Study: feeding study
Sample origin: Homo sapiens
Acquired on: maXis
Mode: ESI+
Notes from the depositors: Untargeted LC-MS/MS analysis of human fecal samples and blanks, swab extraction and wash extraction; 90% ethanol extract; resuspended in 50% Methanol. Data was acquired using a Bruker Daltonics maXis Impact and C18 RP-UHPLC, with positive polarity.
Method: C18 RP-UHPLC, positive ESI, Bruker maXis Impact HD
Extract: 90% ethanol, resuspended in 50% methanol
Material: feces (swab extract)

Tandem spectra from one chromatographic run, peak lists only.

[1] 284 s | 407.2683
95.0823:83 105.0664:100 133.0974:129 145.0970:365 147.1124:263 157.0968:149 159.1125:209 161.1287:192 166.0818:97 171.1117:120 183.1119:113 185.1269:194 197.1272:314 199.1423:220 211.1426:157 213.1582:282 223.1424:88 225.1210:110 225.1586:133 227.1371:143 243.1313:494 245.1469:137 252.1788:125 253.1528:97 271.1617:108 295.1981:80 301.1461:118 307.2334:604 308.2378:154 317.2179:99 325.2443:273 335.2279:449 336.2320:94 353.2380:999 354.2414:247 371.2493:323

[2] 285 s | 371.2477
105.0668:270 107.0831:323 119.0820:398 121.0981:203 123.0759:208 124.0720:383 131.0820:232 133.0972:452 135.1119:260 145.0973:485 147.1123:415 157.0974:450 159.1122:500 161.1283:298 162.0867:223 166.0816:999 169.0961:268 171.1116:199 180.0968:279 183.0918:235 185.1275:354 187.1423:277 197.1274:262 199.1429:444 208.0920:269 211.1434:432 213.1588:436 227.1369:240 245.1473:213 247.1626:416 335.2289:336 337.2428:230 343.1555:559 344.1636:283 353.2388:351 355.2537:950

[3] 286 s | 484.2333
107.0826:44 123.0784:40 124.0723:105 148.0711:101 152.0670:97 164.0675:59 166.0825:202 180.0975:465 181.1002:58 184.0699:66 194.0774:61 271.1380:103 281.1238:44 287.1310:44 299.1323:122 301.1454:72 303.1625:82 313.1480:41 330.1486:60 331.1581:327 332.1630:110 343.1571:60 358.1445:260 359.1519:999 360.1547:242 361.1607:52

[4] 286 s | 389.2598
95.0826:82 109.0992:68 119.0824:108 131.0820:86 133.0980:127 135.1136:98 145.0973:326 147.1132:176 157.0973:87 159.1124:193 161.1290:138 166.0822:186 171.1131:83 173.1279:82 175.1446:69 180.0977:181 185.1278:147 187.1440:105 197.1274:78 199.1430:180 209.1287:100 211.1438:128 213.1588:133 227.1374:115 227.1730:81 229.1540:127 245.1480:280 247.1634:810 273.1790:115 319.2337:69 337.2444:146 343.1577:137 353.2390:123 355.2551:999 356.2586:150 371.2506:112

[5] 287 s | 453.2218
93.0676:113 105.0673:174 107.0832:165 109.0995:97 119.0836:181 121.0987:142 124.0729:141 131.0821:147 133.0977:390 135.1134:166 145.0980:276 147.1136:207 156.0732:105 157.0968:133 159.1140:281 161.1290:250 166.0835:151 171.1135:136 173.1290:182 180.0984:847 185.1282:143 187.1439:97 199.1445:166 213.1593:383 215.1749:106 221.1504:117 227.1743:130 241.1893:95 247.1648:140 253.1912:94 255.2066:113 303.1635:147 337.2455:98 343.1593:93 355.2566:999 356.2597:285

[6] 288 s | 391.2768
95.0834:58 107.0829:74 119.0833:115 121.0980:56 133.0981:121 135.1143:69 145.0977:226 147.1138:188 157.0982:67 159.1138:181 161.1292:100 166.0830:71 171.1135:83 173.1287:88 183.1124:66 185.1291:133 187.1453:116 193.1186:56 199.1445:172 209.1284:92 211.1431:91 213.1592:132 227.1384:116 227.1748:66 229.1549:108 245.1491:156 247.1646:777 248.1680:139 259.1644:61 273.1785:88 309.2516:57 319.2355:81 337.2451:99 355.2563:999 356.2595:202 373.2659:78

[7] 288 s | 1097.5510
180.0987:150 303.1646:999 304.1676:170 305.1451:47 484.2347:342 485.2393:81 607.3018:44 609.3161:410 610.3178:175

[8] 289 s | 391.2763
93.0672:65 95.0836:98 105.0676:72 107.0828:79 119.0830:105 121.0984:69 131.0823:90 133.0985:179 135.1138:101 145.0980:249 147.1140:185 157.0981:75 159.1136:201 161.1287:118 166.0822:109 171.1134:83 173.1287:89 180.0986:76 185.1286:173 187.1442:150 199.1437:139 209.1290:103 211.1427:131 213.1606:186 227.1385:109 227.1737:82 229.1540:87 245.1489:224 247.1641:723 248.1672:120 254.1966:74 273.1789:94 337.2460:125 343.1594:89 355.2559:999 356.2590:244

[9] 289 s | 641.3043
124.0730:118 162.0882:52 166.0821:79 180.0982:999 181.1009:94 206.0772:197 207.0824:48 208.0922:302 209.0956:53 275.1341:55 280.1123:225 281.1167:46 282.1294:49 290.0955:63 293.1436:175 301.1496:180 302.1530:53 303.1640:458 304.1674:92 308.1063:575 309.1101:92 393.1583:186 398.1994:608 399.2030:165 416.2107:60 429.1586:117 431.1689:51 456.2065:94 480.2001:69 496.1970:81 498.2139:86 514.2064:71 515.2125:52 516.2225:119 517.2172:75 639.2890:56

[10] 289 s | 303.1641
96.0782:45 120.0778:142 121.0856:69 124.0731:305 134.0933:62 136.0719:67 136.1080:51 138.0879:140 162.0876:48 164.0673:143 180.0979:999 181.1015:70 287.1091:49

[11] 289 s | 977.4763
247.1635:47 303.1664:47 337.2481:81 355.2565:999 356.2587:232 373.2668:387 374.2707:108 391.2772:99 466.2231:42 488.3293:40 589.2925:40 591.3045:163 592.3094:52

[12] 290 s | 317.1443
124.0731:52 134.0566:61 152.0670:56 186.1110:42 192.0973:72 194.1120:59 201.1352:98 214.1061:80 229.1287:999 230.1330:149 243.1440:56 255.1443:67 257.1234:524 258.1262:96 261.1552:42 271.1393:211 272.1447:41 289.1493:155

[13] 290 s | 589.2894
299.1331:76 301.1483:50 333.1775:67 343.1585:174 346.1850:132 348.2004:243 349.2036:59 392.1897:129 405.1970:76 406.2044:199 407.2086:57 421.2275:200 422.2309:63 438.1942:53 447.2060:79 464.2086:999 465.2148:850 466.2228:779 467.2294:325 468.2331:60 589.2893:260

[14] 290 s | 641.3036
124.0732:125 162.0880:70 166.0824:112 180.0980:999 181.0999:94 206.0769:369 207.0826:50 208.0922:259 262.1037:57 280.1125:220 289.1471:67 290.0972:69 293.1445:135 301.1498:147 303.1640:477 304.1678:91 308.1065:767 309.1106:154 393.1588:140 398.1995:567 399.2026:186 429.1599:98 431.1736:59 436.1763:62 456.2016:116 478.1866:72 480.2025:87 496.1967:175 497.2012:64 498.2079:95 514.2050:179 515.2098:103 516.2207:144 517.2104:99 621.2754:66 639.2803:87

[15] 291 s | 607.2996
124.0728:92 166.0824:59 180.0982:999 181.1013:108 287.1332:190 289.1491:43 301.1490:42 303.1642:508 304.1681:94 305.1432:242 484.2364:61

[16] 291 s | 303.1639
109.0611:44 120.0778:76 121.0872:82 124.0730:294 138.0896:132 162.0876:50 180.0979:999 181.1009:106

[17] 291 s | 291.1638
91.0525:82 93.0680:43 97.0608:45 106.0637:92 123.0786:68 124.0719:103 131.0809:59 145.1004:40 147.1131:51 156.0890:45 163.1065:55 164.0700:68 166.0821:999 167.0871:100 169.0882:42 197.1026:57 229.1304:62 255.2067:42

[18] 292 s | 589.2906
299.1335:64 301.1488:44 333.1773:77 343.1591:107 346.1853:151 348.2007:245 349.2038:65 392.1898:146 405.1970:82 406.2047:206 407.2084:56 421.2280:208 422.2310:63 447.2073:79 464.2094:999 465.2155:839 466.2218:386 467.2278:108 589.2902:276

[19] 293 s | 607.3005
124.0730:80 166.0831:42 180.0984:999 181.1012:124 287.1339:177 299.1333:51 301.1490:135 303.1647:515 304.1679:91 305.1446:188 306.1476:43 319.1602:47 343.1588:66 357.1377:47 361.1684:45 480.2032:40 482.2190:55 484.2348:58 590.2771:54

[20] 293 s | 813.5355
243.1340:50 245.1490:163 307.2357:114 325.2473:276 326.2511:64 335.2308:68 337.2461:93 353.2409:589 354.2444:142 355.2566:852 356.2608:151 371.2506:398 372.2552:97 373.2666:549 374.2710:98 389.2612:999 390.2651:226 391.2749:96 407.2717:502 408.2743:115

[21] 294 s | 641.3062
124.0731:109 166.0830:49 180.0987:999 181.1021:118 206.0776:80 208.0928:136 262.1036:72 280.1134:167 290.0973:76 293.1436:75 301.1501:43 303.1650:514 304.1684:105 308.1076:992 309.1111:174 319.1237:60 393.1589:150 398.2008:552 399.2046:142 456.2053:121 480.2039:67 498.2115:76 516.2238:176 517.2256:60

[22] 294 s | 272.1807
79.0531:116 81.0678:234 91.0530:244 93.0674:142 95.0468:85 95.0824:138 97.0629:146 105.0685:273 107.0835:121 109.0627:314 117.0700:75 119.0834:206 121.1000:146 123.0778:152 123.1159:118 124.0734:77 126.0504:78 133.0981:443 137.0587:119 138.0547:86 138.0876:100 147.1144:497 148.0725:69 150.0889:119 151.1098:209 157.0990:73 165.1238:163 166.0822:83 175.1080:180 180.1000:103 193.1176:210 194.1189:77 208.1652:518 209.1670:85 218.1503:162 236.1604:999

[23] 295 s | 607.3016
148.0731:275 166.0834:999 167.0866:103 180.0988:166 273.1553:140 291.1653:242 292.1683:44 299.1339:46 303.1654:79 357.1387:50 359.1541:43 480.2050:57 482.2196:71

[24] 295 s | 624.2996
287.1346:83 289.1505:142 299.1346:316 300.1374:66 301.1499:608 302.1545:145 303.1633:73 305.1447:161 313.1491:65 317.1452:97 323.1545:74 408.1851:73 414.1718:387 415.1766:131 422.2011:68 428.1756:80 464.2106:190 466.1908:191 467.1965:95 468.2055:999 469.2082:292 480.2057:142 481.2104:126 482.2202:229 484.2003:68 498.2146:240 499.2222:222 500.2291:233 501.2335:63 539.9971:90 587.2773:360 588.2780:157 605.2867:446 606.2887:179 622.0181:709 624.2999:223

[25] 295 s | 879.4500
303.1661:38 355.2565:57 463.2020:47 464.2098:112 465.2179:89 466.2199:38 506.2215:25 507.2271:35 577.2910:42 587.2766:161 588.2795:71 589.2924:175 590.2959:71 631.3018:621 632.3043:252 633.3107:55 754.3671:57 755.3726:72 756.3768:31 879.4494:999

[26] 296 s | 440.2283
96.0787:60 108.0789:69 110.0582:79 123.0785:57 124.0733:999 125.0809:290 126.0871:52 166.0835:131 168.0993:113 180.0987:67 213.1646:57 257.1292:41 285.1244:55 294.1412:46 314.1927:72 316.1521:67 317.1455:45 343.1609:152 344.1636:52 401.2969:54 404.1940:77 434.1990:51

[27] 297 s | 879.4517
303.1656:45 355.2584:40 464.2098:72 465.2225:50 466.2212:33 507.2320:32 508.2370:44 587.2783:104 588.2792:36 589.2900:115 590.2979:49 631.3036:774 632.3065:326 633.3118:63 754.3739:48 755.3796:70 756.3826:35 879.4517:999

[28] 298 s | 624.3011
138.0889:52 180.0995:49 206.0780:49 208.0941:41 287.1359:47 289.1502:47 299.1351:249 301.1503:225 302.1543:48 305.1455:52 408.1866:62 414.1723:106 450.1959:51 464.2108:125 465.2140:47 466.1896:75 467.1973:43 468.2061:823 469.2093:201 477.9838:45 480.2056:89 481.2146:67 482.2196:100 498.2166:66 499.2195:64 500.2310:66 539.9988:117 587.2768:152 588.2774:60 605.2883:151 606.2900:61 622.0193:999 624.3011:44

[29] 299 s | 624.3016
299.1357:107 301.1498:89 464.2125:55 468.2068:335 469.2100:85 539.9998:121 587.2766:58 605.2883:52 622.0201:999

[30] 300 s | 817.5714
247.1662:54 319.2388:44 337.2494:126 355.2591:999 356.2627:248 373.2692:663 374.2725:190 389.2635:50

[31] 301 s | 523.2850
274.1278:128 275.1345:43 398.2029:999 399.2063:269 473.3028:40

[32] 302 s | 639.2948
89.0595:43 124.0759:84 133.0846:52 148.0733:66 166.0842:121 180.0992:102 209.1260:83 222.1109:53 223.1056:97 273.1579:52 288.1450:49 289.1507:118 301.1513:999 302.1549:248 303.1299:79 303.1648:160 321.1400:62 328.1373:76 329.1461:151 330.1514:48 371.1570:63 401.1671:92 411.1486:43 413.1668:172 414.1691:48 429.1603:610 430.1635:169 431.1757:597 432.1785:142 498.2181:49 516.2290:264 517.2323:74 621.2827:60 622.2781:42 639.2947:269

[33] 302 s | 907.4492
301.1523:56 303.1668:75 304.1713:24 305.1430:21 343.1637:21 631.3077:151 632.3098:63 659.3002:507 660.3035:167 661.3085:43 783.3731:51 784.3809:33 907.4484:999

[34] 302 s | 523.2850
166.0855:49 180.1007:69 274.1272:146 398.2029:999 399.2057:263

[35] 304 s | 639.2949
124.0745:58 148.0741:80 166.0851:160 180.1007:170 206.0790:65 209.1244:72 222.1093:138 223.1081:61 271.1456:76 287.1373:57 288.1447:82 289.1506:122 290.1537:56 301.1516:999 302.1555:300 303.1320:59 303.1664:150 321.1430:63 328.1374:99 329.1472:188 343.1628:76 367.1610:76 371.1579:86 401.1686:61 413.1678:119 429.1621:445 430.1635:147 431.1775:522 432.1798:147 475.2053:66 498.2179:87 516.2281:176 603.2711:62 621.2831:58 637.2820:56 639.2930:219

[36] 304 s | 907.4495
180.0985:25 301.1526:30 303.1670:54 305.1458:63 343.1606:36 466.2248:24 480.2439:26 591.3075:44 631.3061:142 632.3062:80 659.3011:541 660.3070:202 661.3073:54 783.3699:57 784.3873:29 786.3615:24 788.3762:39 814.4014:29 887.4200:28 905.4384:25 907.4489:999

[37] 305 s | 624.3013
287.1378:45 289.1513:58 299.1357:144 301.1515:209 302.1555:69 305.1467:71 317.1460:40 414.1747:180 415.1801:57 422.2050:43 464.2136:83 466.1928:87 468.2080:367 469.2115:95 477.9858:43 480.2086:64 481.2148:42 482.2216:93 498.2173:121 499.2241:108 500.2319:80 539.9994:124 558.0103:42 587.2806:144 588.2792:60 605.2900:167 606.2894:78 622.0215:999 624.2996:97

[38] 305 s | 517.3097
95.0842:85 119.0844:127 123.0395:128 123.0793:124 124.0749:117 138.0886:90 145.0990:90 147.1153:116 159.1148:102 162.1106:999 163.1129:136 166.0838:110 173.1305:160 180.0994:137 187.1463:249 197.0768:128 215.1382:108 219.1343:157 221.1497:88 229.1220:104 233.1512:215 237.1083:111 243.1374:88 247.1297:129 261.1425:87 265.1418:98 283.1486:88 301.1516:87 313.1527:117 355.1650:81 381.3137:82 399.3205:127 453.2921:140 457.1931:155 499.3009:87 517.3080:404

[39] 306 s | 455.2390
95.0857:188 107.0850:286 109.0993:193 111.0789:164 123.0403:211 123.0796:302 124.0745:793 125.0814:373 133.0984:226 135.1148:370 137.0569:188 138.0885:206 147.1137:187 149.1313:266 159.1149:323 164.0677:226 166.0857:593 180.1001:360 192.1009:216 201.1627:209 209.0764:249 213.1626:202 215.1789:183 240.1014:337 253.1369:159 268.0929:505 299.1933:209 300.1219:200 301.1505:767 312.1425:177 328.1146:999 329.1168:214 343.1628:368 355.2607:159 357.2745:381 375.2848:258

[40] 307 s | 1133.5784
487.3372:999 488.3409:327 489.3437:57 567.2928:628 568.2959:222 569.2947:70 973.6674:84 974.6703:57
